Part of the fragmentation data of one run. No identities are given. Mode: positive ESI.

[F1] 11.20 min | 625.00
98.962,101
100.076,74
201.047,146
270.280,404
271.283,58
279.094,175
306.279,62
318.280,53
344.331,61
376.319,89
385.178,188
399.308,62
443.334,111
487.360,79
496.329,999
496.831,489
497.332,155
533.311,54
577.338,82
591.388,167
591.892,93
621.362,53

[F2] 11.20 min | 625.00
95.087,60
98.962,102
100.076,83
201.047,175
270.279,424
271.282,62
279.093,186
306.279,73
318.280,57
344.330,75
376.318,94
385.178,218
399.309,80
443.334,133
487.359,84
496.328,999
496.831,522
497.333,156
533.312,67
577.339,67
591.387,177
591.889,95

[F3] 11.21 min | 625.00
98.962,108
100.076,78
201.047,170
270.280,406
271.284,63
279.094,185
306.280,76
318.280,55
344.331,77
376.318,60
385.179,255
399.308,77
429.263,70
443.334,121
487.359,95
496.329,999
496.831,522
497.332,168
533.309,62
591.388,213
591.890,96
592.391,67

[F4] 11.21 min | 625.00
95.087,64
98.962,117
100.076,95
124.087,62
201.047,207
270.279,333
279.093,203
306.280,86
318.279,62
344.332,81
385.178,304
399.308,92
429.261,71
443.334,135
487.359,92
496.328,999
496.830,519
497.332,163
531.387,62
590.381,72
591.388,227
591.891,119

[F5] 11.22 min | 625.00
98.961,110
100.076,99
124.088,60
201.046,202
270.279,227
276.175,68
279.093,196
301.075,62
306.280,86
344.332,72
368.425,61
385.178,339
399.308,85
429.263,59
443.335,145
487.361,105
496.328,999
496.831,501
497.332,150
531.385,64
591.387,190
591.890,127

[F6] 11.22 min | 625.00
95.086,70
98.962,145
100.076,106
201.046,237
270.279,149
276.175,99
279.093,257
301.076,90
306.280,93
310.255,73
318.282,76
368.425,69
385.178,383
386.182,68
399.308,75
443.333,170
487.360,104
496.329,999
496.830,486
497.332,145
591.387,234
591.890,119

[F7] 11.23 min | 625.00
95.086,72
98.962,150
100.076,120
124.087,86
201.047,254
270.279,109
276.174,125
279.094,239
301.076,86
306.280,96
318.280,90
385.178,458
399.307,94
443.334,170
487.361,118
495.323,73
496.328,999
496.830,498
497.331,141
591.389,246
591.890,121
592.393,77

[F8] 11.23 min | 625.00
95.086,85
98.962,176
100.076,138
124.087,83
201.046,258
276.174,155
279.094,242
306.280,119
318.279,80
385.178,517
386.181,82
399.308,107
429.260,74
443.333,180
487.360,127
496.328,999
496.830,488
497.332,156
531.388,73
590.380,81
591.388,263
591.890,134

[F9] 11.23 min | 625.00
98.962,180
100.076,139
201.047,281
276.175,185
279.093,254
301.076,96
306.280,120
318.280,96
368.426,91
385.178,573
386.182,98
399.309,128
443.332,195
487.361,146
495.322,103
496.329,999
496.830,513
497.332,168
512.503,118
531.388,106
591.388,280
591.890,147

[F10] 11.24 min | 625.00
98.961,181
100.076,163
201.046,297
276.174,192
279.094,309
301.076,121
306.279,133
318.280,100
385.178,655
386.183,114
399.308,124
429.263,96
443.334,217
487.360,171
495.320,120
496.328,999
496.830,503
497.332,168
512.504,218
531.384,96
591.387,271
591.891,140

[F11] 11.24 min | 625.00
98.962,200
100.076,170
124.087,98
201.047,348
232.077,98
276.175,190
279.095,367
301.076,111
306.280,140
318.281,99
385.178,689
386.182,111
399.310,150
443.334,241
487.361,160
495.321,138
496.329,999
496.831,470
497.332,137
512.504,331
591.388,301
591.892,149

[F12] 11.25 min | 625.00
98.962,238
100.076,169
124.087,118
201.047,387
256.264,123
276.175,188
279.094,401
301.076,117
306.278,157
318.280,119
385.178,810
386.182,132
399.308,160
443.335,276
487.361,180
495.321,164
496.329,999
496.831,507
497.331,149
512.504,412
591.389,323
591.891,159

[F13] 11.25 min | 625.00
98.962,230
100.076,200
201.047,357
232.077,127
256.264,117
270.280,151
276.175,154
279.094,422
301.076,138
306.280,166
385.178,764
386.183,148
399.308,150
443.334,259
487.360,185
495.320,188
496.329,999
496.831,479
497.333,169
512.505,402
591.388,302
591.890,177

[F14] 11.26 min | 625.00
98.962,274
100.076,231
124.087,149
201.046,477
270.280,278
276.175,143
279.094,513
301.075,149
306.279,187
318.279,143
385.179,972
386.183,173
399.308,205
443.334,293
487.360,232
495.321,260
496.328,999
496.830,479
497.333,166
512.504,347
591.387,388
591.891,193

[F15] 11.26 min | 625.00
98.961,286
100.075,246
124.088,145
201.047,483
270.280,376
279.095,501
301.076,144
306.280,185
318.280,167
385.179,999
386.182,163
399.308,222
443.334,317
487.360,220
495.322,232
496.328,940
496.830,473
497.333,147
512.505,271
531.389,137
591.387,409
591.890,188

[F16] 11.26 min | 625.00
98.962,295
100.075,236
158.154,159
201.047,485
270.279,451
279.094,499
301.077,146
306.280,215
318.279,158
385.178,999
386.182,163
399.308,226
443.335,342
487.360,219
495.322,299
496.328,876
496.831,443
497.336,157
512.504,204
591.388,375
591.894,238
620.409,170

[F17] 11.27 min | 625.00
98.963,340
100.076,296
124.088,162
158.154,188
201.046,539
270.280,570
279.094,532
306.279,204
318.280,201
385.179,999
386.180,162
399.309,285
443.334,373
487.361,283
495.322,285
495.823,164
496.328,840
496.831,410
591.389,411
591.891,265
613.401,167
620.411,190

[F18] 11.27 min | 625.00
98.962,356
100.076,253
124.088,164
196.133,183
201.047,542
270.280,493
279.095,537
301.077,200
306.280,198
318.280,199
344.333,166
385.178,999
399.308,225
443.333,314
487.361,261
495.323,295
496.330,766
496.831,352
591.389,410
591.888,224
613.399,181
620.411,202

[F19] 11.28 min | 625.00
98.962,304
100.076,258
124.087,179
196.133,236
201.047,547
210.149,190
270.279,418
279.094,566
306.280,203
344.332,192
376.319,265
385.178,999
399.308,269
443.334,367
487.361,266
495.322,311
496.328,724
496.832,336
591.390,487
591.891,230
613.401,225
620.409,215

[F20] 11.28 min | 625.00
98.962,397
100.076,301
196.134,269
201.047,700
210.149,242
270.280,373
279.094,647
306.281,221
318.280,228
344.332,243
376.318,512
385.178,999
399.309,270
443.335,371
487.360,277
495.321,376
496.329,714
496.830,299
591.388,497
591.891,259
613.401,273
620.411,318

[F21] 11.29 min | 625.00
98.962,361
100.076,347
196.133,279
201.047,740
270.279,266
279.094,723
301.076,231
344.332,289
376.319,830
385.178,999
399.309,289
443.334,408
487.361,315
495.322,359
496.329,706
496.830,305
591.388,489
591.889,296
613.403,334
613.906,262
620.412,328
620.910,223

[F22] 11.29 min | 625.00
98.962,350
100.076,306
196.133,272
201.047,565
210.150,237
270.280,231
279.094,608
344.331,287
376.319,999
377.323,234
385.179,842
399.310,283
443.334,361
487.362,258
495.320,326
496.329,550
496.832,269
591.388,490
591.891,291
613.402,365
613.903,220
620.411,336

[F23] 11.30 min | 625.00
98.962,334
100.076,275
196.134,244
201.047,552
210.149,192
279.095,627
306.281,244
344.331,308
376.319,999
377.322,229
385.179,792
399.309,310
443.333,357
487.361,249
495.322,286
496.328,431
591.389,553
591.890,301
613.403,420
613.903,250
620.412,349
620.912,197

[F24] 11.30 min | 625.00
98.962,288
100.076,237
196.133,183
201.047,463
279.094,491
318.282,183
344.331,260
376.318,999
377.324,192
385.178,595
399.308,256
443.333,327
487.360,228
495.322,294
496.329,355
545.400,193
591.388,479
591.892,287
613.400,374
613.905,226
620.411,368
620.912,204

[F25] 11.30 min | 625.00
98.961,358
100.076,274
196.133,216
201.046,527
279.094,538
344.331,297
376.318,999
377.322,218
385.178,626
399.308,280
427.246,279
443.333,364
487.361,260
495.320,280
496.328,329
545.400,228
591.388,571
591.891,392
613.399,470
613.904,311
620.410,433
620.910,282

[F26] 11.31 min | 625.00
98.962,423
100.076,319
201.046,743
279.094,759
301.142,283
344.331,328
376.319,999
385.178,722
399.309,404
427.246,435
443.335,450
487.361,339
495.323,499
496.327,393
545.404,279
569.375,354
591.386,786
591.891,439
613.401,671
613.903,423
620.411,587
620.909,333

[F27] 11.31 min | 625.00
98.962,580
100.076,476
201.047,825
278.101,391
279.095,905
344.331,428
376.319,752
385.178,855
399.308,444
427.245,720
443.333,554
487.361,440
495.322,502
496.330,499
545.403,403
569.376,506
591.388,974
591.889,629
613.402,999
613.904,553
620.409,859
620.911,474

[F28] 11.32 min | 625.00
98.962,494
100.076,440
201.047,847
270.279,345
279.095,890
301.142,369
376.319,438
385.178,647
399.308,402
427.248,594
443.333,525
487.360,352
495.324,511
496.327,396
545.403,341
569.377,534
591.388,999
591.891,551
613.402,827
613.904,562
620.410,796
620.913,482

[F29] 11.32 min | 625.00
98.961,405
100.076,374
201.047,725
270.280,343
279.094,858
301.142,304
385.179,520
399.310,363
427.246,491
443.335,460
487.361,365
495.324,368
496.326,320
545.404,323
569.377,495
569.877,299
591.388,999
591.891,586
613.402,815
613.903,517
620.410,777
620.911,475

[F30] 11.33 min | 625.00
98.962,425
100.076,365
201.047,698
279.094,735
376.318,271
385.179,467
399.308,325
427.245,318
443.333,388
471.329,325
487.359,302
495.321,329
496.329,270
545.402,281
569.374,545
569.878,341
591.387,999
591.891,548
613.400,790
613.903,426
620.409,820
620.910,467

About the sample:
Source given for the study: cover crops
This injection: setting: hydroponic; method: UPLC T3 column, positive mode, Q-TOF DIA; material: root exudate
Dataset: CoverCrop RootExudates LCMS/MS DIA
Repository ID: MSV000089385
